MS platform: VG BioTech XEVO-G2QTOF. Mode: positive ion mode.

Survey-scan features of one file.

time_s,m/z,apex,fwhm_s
274,810.356,1.1e3,1
274,285.630,8.0e2,2
274,622.274,5.7e2,1
274,303.642,5.4e2,1
274,996.513,1.6e3,1
274,771.326,5.5e2,1
274,755.325,1.3e3,2
274,996.473,6.6e2,1
274,1250.592,5.9e2,2
274,294.633,9.9e2,3
274,810.343,9.0e2,1
274,756.338,8.6e2,1
274,1236.519,7.3e2,1
274,339.107,7.8e2,5
274,739.363,6.8e2,1
274,1144.523,5.9e2,1
274,583.212,9.5e2,1
274,1224.484,5.7e2,2
274,575.266,5.6e2,1
274,771.337,5.5e2,2
274,1224.510,8.5e2,2
274,628.306,7.5e2,1
274,1236.026,6.0e2,1
274,1290.504,5.9e2,1
274,738.353,7.0e2,1
274,1236.544,7.0e2,1
274,1142.530,6.0e2,2
275,594.302,1.3e3,2
275,167.070,9.3e2,1
275,576.284,8.7e2,1
275,1226.518,5.4e2,1
275,755.344,1.8e3,1
275,1237.527,7.6e2,1
275,583.230,1.3e3,1
275,294.636,8.6e2,1
275,549.219,6.2e2,1
275,567.229,7.9e2,1
275,547.207,5.5e2,2
275,1209.496,5.7e2,2
275,754.350,1.6e3,1
275,1220.034,8.9e2,2
275,1209.549,6.1e2,1
275,1248.549,1.1e3,1
275,1212.550,1.1e3,1
275,617.785,9.3e2,1
276,1220.014,8.2e2,1
276,617.273,1.2e3,1
276,1221.563,8.8e2,1
276,574.302,8.7e2,1
276,920.425,7.4e2,1
276,1126.551,6.4e2,2
276,1220.056,5.6e2,1
276,1221.540,1.2e3,1
276,1212.017,1.1e3,1
276,1213.583,9.3e2,1
276,1332.583,6.2e2,2
276,1199.573,5.7e2,1
276,217.126,5.7e2,0
276,609.226,8.6e2,1
276,1220.577,6.6e2,1
276,919.910,6.1e2,1
276,1213.553,1.8e3,1
276,641.284,8.1e2,0
276,1176.471,7.6e2,1
276,1211.536,6.1e2,2
276,1205.529,5.7e2,2
276,1234.589,1.1e3,1
276,430.206,8.2e2,1
276,265.155,7.6e2,1
276,1200.574,5.8e2,2
276,594.282,1.3e3,1
276,448.213,8.5e2,1
276,627.306,7.4e2,1
276,1216.074,7.4e2,1
276,1222.549,5.4e2,1
277,1212.060,1.2e3,1
277,1214.049,1.2e3,3
277,295.642,1.0e3,3
277,608.583,9.0e2,1
277,405.203,7.6e2,1
277,912.922,6.5e2,1
277,919.932,5.9e2,2
277,1030.499,7.1e2,2
277,576.289,5.8e2,1
277,1233.581,1.6e3,1
277,1247.573,1.0e3,2
277,1221.528,7.1e2,0
277,591.207,6.4e2,2
277,1126.527,5.5e2,2
277,283.168,1.4e3,3
277,272.640,1.2e3,3
277,920.421,7.5e2,1
277,591.219,6.5e2,3
277,1110.539,5.4e2,1
277,1204.534,1.2e3,1
277,911.925,1.1e3,1
277,433.237,8.2e2,3
277,386.180,7.0e2,1
277,263.635,6.2e2,1
277,1128.559,1.1e3,3
277,268.627,7.1e2,4
277,1213.057,9.4e2,1
277,1203.533,6.8e2,2
277,415.226,6.6e2,3
277,1212.520,9.3e2,0
277,125.096,8.2e2,4
277,1205.045,7.7e2,1
277,567.234,6.3e2,1
277,1220.569,5.7e2,1
277,287.137,1.5e3,3
277,278.129,1.1e3,1
277,1128.577,7.0e2,1
277,448.220,7.0e2,2
278,125.059,8.0e2,4
278,1212.053,7.9e2,1
278,451.248,7.7e2,2
278,1197.537,8.7e2,1
278,554.255,6.8e2,2
278,642.271,5.6e2,1
278,208.116,5.6e2,2
278,993.426,1.1e3,1
278,609.233,1.0e3,1
278,1198.558,8.4e2,2
278,810.360,6.3e2,1
278,217.122,6.0e2,2
278,269.122,5.9e2,1
278,217.082,5.8e2,2
278,1232.596,9.8e2,1
278,1232.540,8.7e2,1
278,622.268,8.2e2,2
278,993.439,5.5e2,3
278,1075.553,1.1e3,1
278,756.323,5.9e2,1
278,485.253,5.9e2,1
278,1197.572,1.2e3,2
278,992.432,1.6e3,2
278,1090.026,8.7e2,2
278,755.308,7.2e2,1
278,1083.530,1.3e3,1
278,505.209,1.2e3,1
278,1198.580,8.2e2,1
278,993.459,5.6e2,3
279,623.374,1.1e3,0
279,641.268,8.7e2,1
279,1089.534,6.8e2,1
279,642.284,6.3e2,1
279,810.341,6.0e2,2
279,1084.021,5.4e2,1
279,786.441,1.3e3,1
279,1076.566,9.9e2,0
279,534.810,9.0e2,2
279,1076.507,6.9e2,1
279,636.317,6.5e2,1
279,587.370,6.2e2,1
279,217.080,6.1e2,2
279,748.257,5.8e2,2
279,467.241,5.7e2,3
279,786.457,1.3e3,1
279,1066.517,1.0e3,2
279,636.303,9.6e2,2
279,567.225,7.7e2,1
279,119.086,7.2e2,2
279,623.383,1.6e3,2
279,1064.517,1.2e3,1
279,467.247,5.4e2,1
279,389.285,7.8e2,2
279,578.300,7.7e2,1
280,948.487,1.5e3,3
280,408.301,1.0e3,2
280,768.434,5.4e2,1
280,554.255,8.0e2,1
280,495.159,7.6e2,2
280,191.143,7.2e2,1
280,311.236,1.7e3,2
280,339.108,8.2e2,2
280,217.084,6.4e2,1
280,587.350,6.3e2,1
280,158.961,5.4e2,5
280,593.275,1.2e3,1
280,1408.705,9.9e2,3
280,603.357,1.7e3,0
280,767.423,1.2e3,1
280,636.296,5.7e2,1
280,640.266,9.9e2,1
280,567.234,9.6e2,2
280,426.318,7.1e2,1
280,193.158,7.1e2,4
280,606.368,6.6e2,1
280,785.414,1.8e3,1
280,624.303,1.7e3,0
280,505.190,6.7e2,1
280,1408.661,6.2e2,1
281,459.218,8.8e2,2
281,621.375,7.6e2,1
281,765.401,6.2e2,1
281,783.424,1.7e3,2
281,325.114,1.1e3,3
281,173.151,6.0e2,3
281,305.248,1.0e3,3
281,251.178,9.1e2,1
